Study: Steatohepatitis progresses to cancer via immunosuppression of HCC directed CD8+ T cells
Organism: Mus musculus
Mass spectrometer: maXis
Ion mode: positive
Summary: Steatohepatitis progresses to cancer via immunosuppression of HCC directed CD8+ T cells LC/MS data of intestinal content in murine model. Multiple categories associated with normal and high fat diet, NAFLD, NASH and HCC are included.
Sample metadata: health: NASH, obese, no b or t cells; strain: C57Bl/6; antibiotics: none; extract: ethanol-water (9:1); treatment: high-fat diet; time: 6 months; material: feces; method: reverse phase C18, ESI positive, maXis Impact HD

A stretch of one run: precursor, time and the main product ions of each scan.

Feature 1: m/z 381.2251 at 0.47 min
m/z	Int. (%)
126.0544	18
137.0441	8
138.0546	31
139.0625	10
144.0655	31
168.0677	14
186.0792	35
204.0877	100
205.0945	9
250.1298	70

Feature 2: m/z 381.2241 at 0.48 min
m/z	Int. (%)
126.0558	42
127.0420	12
138.0556	31
144.0679	23
168.0700	13
186.0775	34
204.0881	100
250.1296	42
331.2150	7
379.2897	11

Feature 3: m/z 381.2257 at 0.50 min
m/z	Int. (%)
126.0574	26
138.0562	42
144.0661	25
168.0677	25
186.0770	52
204.0883	100
205.0908	17
249.0999	7
250.1269	47
251.1340	8

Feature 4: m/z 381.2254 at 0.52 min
m/z	Int. (%)
126.0539	36
132.1009	20
137.0474	10
138.0549	36
144.0652	51
186.0773	58
187.0845	12
204.0883	100
205.0889	24
250.1273	54

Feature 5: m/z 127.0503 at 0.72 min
m/z	Int. (%)
84.9613	25
85.0416	3
102.9714	7
109.0272	11
110.0254	7
111.0298	9
120.9836	8
124.0284	4
127.0491	100

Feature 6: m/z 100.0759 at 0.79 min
m/z	Int. (%)
98.9777	31
99.9778	10
100.0763	100

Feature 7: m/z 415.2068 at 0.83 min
m/z	Int. (%)
126.0554	22
138.0569	33
144.0655	22
169.0648	11
186.0757	27
204.0877	100
205.0932	16
249.0115	12
250.1288	63
399.2459	12

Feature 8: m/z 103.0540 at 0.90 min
m/z	Int. (%)
102.0090	15
102.0861	5
102.1289	11
103.0528	100

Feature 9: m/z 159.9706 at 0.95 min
m/z	Int. (%)
97.9683	91
100.0744	41
116.0724	28
120.0779	32
131.9744	52
133.9866	27
141.9617	43
142.1135	27
143.0800	26
159.9690	100

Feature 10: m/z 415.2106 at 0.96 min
m/z	Int. (%)
126.0560	33
138.0567	49
144.0670	12
166.0850	14
168.0662	13
186.0755	16
204.0875	100
205.0945	13
250.1300	52
251.1404	9

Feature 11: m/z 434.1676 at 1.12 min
m/z	Int. (%)
137.0493	4
169.0973	4
272.1139	14
273.1163	8
293.1824	3
366.9978	4
369.1174	5
432.2273	6
432.2773	5
434.1674	100

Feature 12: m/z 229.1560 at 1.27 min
m/z	Int. (%)
86.0958	26
116.0721	21
130.0825	13
143.1139	14
147.0363	17
169.0672	14
205.0274	17
212.0941	17
222.1223	13
229.1574	100

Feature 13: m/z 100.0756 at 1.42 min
m/z	Int. (%)
98.9538	5
98.9742	5
100.0751	100

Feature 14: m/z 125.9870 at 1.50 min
m/z	Int. (%)
84.9591	100
98.0570	11
102.9705	35
112.9604	6

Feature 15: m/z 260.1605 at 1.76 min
m/z	Int. (%)
86.0966	100
129.0670	40
129.1017	27
132.1020	59
143.1193	57
147.1137	27
171.1128	45
175.1189	28
243.1357	30
260.1588	77

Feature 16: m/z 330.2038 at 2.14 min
m/z	Int. (%)
86.0966	100
116.0709	59
120.0810	45
129.1040	64
136.0775	40
171.1130	49
175.1232	32
187.1461	32
199.1063	31
229.1566	42

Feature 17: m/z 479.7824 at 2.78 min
m/z	Int. (%)
86.0959	74
120.0796	48
136.0767	39
185.1658	39
187.1477	43
213.1615	74
215.1395	37
417.2000	35
477.2531	29
479.7831	100

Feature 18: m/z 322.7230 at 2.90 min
m/z	Int. (%)
86.0963	37
130.0898	8
143.1195	100
144.1222	11
147.1147	17
171.1146	33
182.0837	11
187.1451	12
321.2163	12
322.7213	10

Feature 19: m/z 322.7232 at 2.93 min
m/z	Int. (%)
86.0962	27
129.1029	7
130.0885	10
143.1187	100
147.1137	15
171.1153	38
187.1462	9
260.1985	12
321.2168	8
322.7202	12

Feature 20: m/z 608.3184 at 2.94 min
m/z	Int. (%)
136.0752	24
213.1239	29
215.1378	24
249.1253	32
376.1868	49
387.1684	29
605.2886	29
605.3279	24
606.3156	50
608.3194	100

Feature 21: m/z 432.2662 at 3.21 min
m/z	Int. (%)
86.0959	71
116.0695	24
120.0810	66
136.0770	50
159.0907	21
187.1041	14
201.1292	19
215.1067	16
249.1630	20
432.2675	100

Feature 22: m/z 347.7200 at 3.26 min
m/z	Int. (%)
86.0961	100
110.0710	27
126.0250	11
132.1014	54
178.1324	24
223.1584	34
251.1571	30
282.1701	18
302.1678	17
346.2025	14

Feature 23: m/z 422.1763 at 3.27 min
m/z	Int. (%)
86.0963	26
116.0741	11
120.0832	16
136.0753	9
180.1035	80
181.1039	10
196.0623	8
201.1268	10
301.1562	100
302.1581	17

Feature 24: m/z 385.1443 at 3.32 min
m/z	Int. (%)
110.0728	8
116.0707	22
120.0806	16
126.0550	9
180.1032	100
181.1054	8
245.1288	11
273.1223	15
303.1727	66
304.1743	18

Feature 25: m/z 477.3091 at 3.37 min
m/z	Int. (%)
86.0963	52
155.0830	15
199.1831	56
227.1771	100
228.1812	11
284.1269	26
340.2606	31
364.2234	22
364.7261	12
477.3070	82

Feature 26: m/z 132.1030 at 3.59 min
m/z	Int. (%)
86.0948	89
87.0899	11
115.9645	5
132.1041	100

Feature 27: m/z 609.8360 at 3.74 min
m/z	Int. (%)
86.0978	50
185.1629	35
213.1627	45
229.1558	39
333.1825	29
335.2386	41
478.2632	35
503.7558	30
608.3085	27
609.8430	100

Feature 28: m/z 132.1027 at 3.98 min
m/z	Int. (%)
86.0957	59
87.0991	12
106.0667	6
132.1042	100

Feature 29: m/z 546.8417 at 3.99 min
m/z	Int. (%)
89.0593	100
133.0871	97
166.0912	18
177.1130	48
221.1435	34
243.1536	17
265.1654	27
538.3293	18
544.3386	30
546.8423	50

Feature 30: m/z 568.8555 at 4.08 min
m/z	Int. (%)
89.0595	63
124.0807	13
133.0866	100
144.0786	12
177.1124	32
221.1403	20
243.1530	12
565.3973	11
566.4055	16
568.8519	26

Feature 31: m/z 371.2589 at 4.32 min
m/z	Int. (%)
107.0874	24
145.1035	20
157.1028	22
159.1184	19
247.1715	28
353.1742	27
353.2483	78
355.2646	47
356.2706	17
371.2554	100

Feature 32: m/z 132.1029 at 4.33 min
m/z	Int. (%)
86.0964	100
87.0962	7
90.9765	6
132.1043	62

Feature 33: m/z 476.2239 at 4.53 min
m/z	Int. (%)
116.0720	34
117.0379	72
185.1342	16
186.0971	31
213.1280	21
214.0925	100
361.1596	71
460.2095	16
474.2660	21
476.2274	35

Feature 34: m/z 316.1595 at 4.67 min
m/z	Int. (%)
195.1402	43
197.1337	28
200.1099	23
211.1198	48
231.1357	23
256.1413	100
289.1572	23
299.1974	28
314.1706	21
316.1578	90

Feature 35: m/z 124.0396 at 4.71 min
m/z	Int. (%)
78.0278	4
124.0391	100

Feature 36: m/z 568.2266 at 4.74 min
m/z	Int. (%)
393.2111	14
411.2229	50
429.2315	30
447.2419	25
509.1863	14
527.1967	52
528.2033	20
543.1962	11
545.2098	100
546.2165	22

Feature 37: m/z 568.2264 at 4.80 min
m/z	Int. (%)
393.2099	25
411.2238	47
412.2262	13
429.2347	37
430.2386	14
447.2437	26
527.2007	59
528.1990	14
545.2111	100
546.2122	15

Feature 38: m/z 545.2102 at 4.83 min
m/z	Int. (%)
355.2646	33
373.2718	59
411.2207	68
411.2888	37
429.2439	47
429.3046	100
430.2964	37
447.2426	49
527.1921	69
545.2085	72

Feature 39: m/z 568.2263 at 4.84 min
m/z	Int. (%)
393.2099	23
411.2239	49
412.2268	24
429.2324	51
447.2417	27
465.2503	15
527.1965	64
528.2065	13
545.2112	100
546.2148	27

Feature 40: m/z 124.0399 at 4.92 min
m/z	Int. (%)
80.0529	6
124.0397	100

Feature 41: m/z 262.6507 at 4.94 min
m/z	Int. (%)
193.0440	45
206.1128	30
215.1204	100
224.1261	100
228.9799	30
233.1334	65
242.1393	77
245.1306	24
251.1373	33
253.0657	24

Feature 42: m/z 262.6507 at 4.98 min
m/z	Int. (%)
165.0953	55
206.1071	54
223.1168	38
224.1189	33
233.1347	100
242.1370	70
250.1422	34
251.1241	36
254.1506	82
261.1363	67

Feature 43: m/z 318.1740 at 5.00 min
m/z	Int. (%)
81.0677	23
109.1006	15
159.1253	16
252.1945	17
258.1516	20
274.1779	13
301.1509	17
301.2147	19
316.2892	14
318.1778	100

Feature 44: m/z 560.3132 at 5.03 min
m/z	Int. (%)
86.0961	38
126.0233	25
129.1025	22
229.1259	25
413.3048	32
428.2951	23
431.3167	25
504.3185	30
522.3320	26
560.3138	100

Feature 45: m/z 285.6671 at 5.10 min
m/z	Int. (%)
159.1155	20
215.1186	26
224.1281	100
233.1336	73
242.1369	47
251.1443	70
254.1479	19
260.1499	91
263.1496	41
272.1584	53

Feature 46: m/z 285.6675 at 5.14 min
m/z	Int. (%)
206.1156	45
215.1208	38
224.1260	100
233.1316	67
242.1385	53
251.1399	49
260.1489	73
263.1474	17
272.1583	74
274.1561	30

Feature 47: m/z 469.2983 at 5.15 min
m/z	Int. (%)
355.2655	84
410.2624	91
410.7632	39
419.2665	88
428.2701	58
429.2318	51
447.2457	81
457.7914	100
458.2921	71
465.2540	81

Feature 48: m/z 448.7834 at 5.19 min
m/z	Int. (%)
271.2101	24
355.2668	75
373.2739	44
391.2885	26
410.2620	42
411.2239	37
419.2591	23
429.2293	47
437.2874	46
447.2463	100

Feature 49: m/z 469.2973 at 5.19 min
m/z	Int. (%)
355.2662	56
401.2531	37
410.2623	41
419.2654	30
428.2679	30
429.2323	39
437.2795	44
437.7770	26
447.2436	87
465.2532	100

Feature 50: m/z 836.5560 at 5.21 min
m/z	Int. (%)
353.2502	22
355.2650	73
373.2740	58
431.2791	100
432.2833	33
447.2493	25
465.2554	33
632.4151	41
632.9152	30
836.5597	41

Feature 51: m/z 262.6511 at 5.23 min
m/z	Int. (%)
91.0525	18
200.1161	30
223.1207	61
224.1286	50
232.1226	88
233.1265	22
241.1334	100
241.2710	19
242.1304	29
250.1338	99

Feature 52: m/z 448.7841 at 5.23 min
m/z	Int. (%)
353.2473	60
355.2641	100
356.2655	46
371.2586	43
373.2756	67
409.2489	53
418.2597	41
427.2650	49
445.2256	45
447.2442	77

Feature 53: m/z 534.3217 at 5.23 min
m/z	Int. (%)
124.0416	7
131.0853	5
132.0998	9
447.2439	6
465.2599	16
481.2486	4
493.2487	8
511.2629	6
517.2810	4
534.3237	100

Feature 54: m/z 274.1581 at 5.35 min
m/z	Int. (%)
147.1195	90
163.1398	79
181.1636	77
191.1088	85
196.1504	84
215.1043	75
224.1313	100
255.1617	85
260.1156	70
272.1528	84

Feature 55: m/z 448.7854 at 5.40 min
m/z	Int. (%)
121.1017	12
355.2663	15
410.2612	15
411.2252	24
428.2755	12
429.2336	26
437.2726	54
446.2772	100
446.7814	49
447.2460	83

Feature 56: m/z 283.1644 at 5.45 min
m/z	Int. (%)
196.0978	20
206.1216	15
215.1201	24
223.1207	10
224.1262	100
233.1315	44
242.1311	19
260.1510	13
263.1522	13
272.1550	27

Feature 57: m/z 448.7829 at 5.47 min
m/z	Int. (%)
139.0491	29
149.1332	19
164.0400	19
355.2693	40
429.2348	44
437.2739	23
446.2781	83
446.7425	25
446.7838	59
447.2414	100

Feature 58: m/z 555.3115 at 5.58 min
m/z	Int. (%)
91.0549	3
130.0515	8
144.1028	3
189.1666	4
199.1562	3
253.1965	3
504.3129	3
552.3295	4
553.3298	5
555.3100	100

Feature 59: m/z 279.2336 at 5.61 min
m/z	Int. (%)
95.0847	22
137.1335	13
149.1413	21
152.1565	14
164.1196	15
173.1319	21
229.9257	16
239.1519	16
257.1724	12
279.2300	100

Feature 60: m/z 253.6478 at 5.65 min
m/z	Int. (%)
169.0701	19
186.1454	15
206.1190	32
213.1613	15
214.0965	19
215.1188	19
224.1282	100
242.1372	41
245.2796	13
251.1395	23
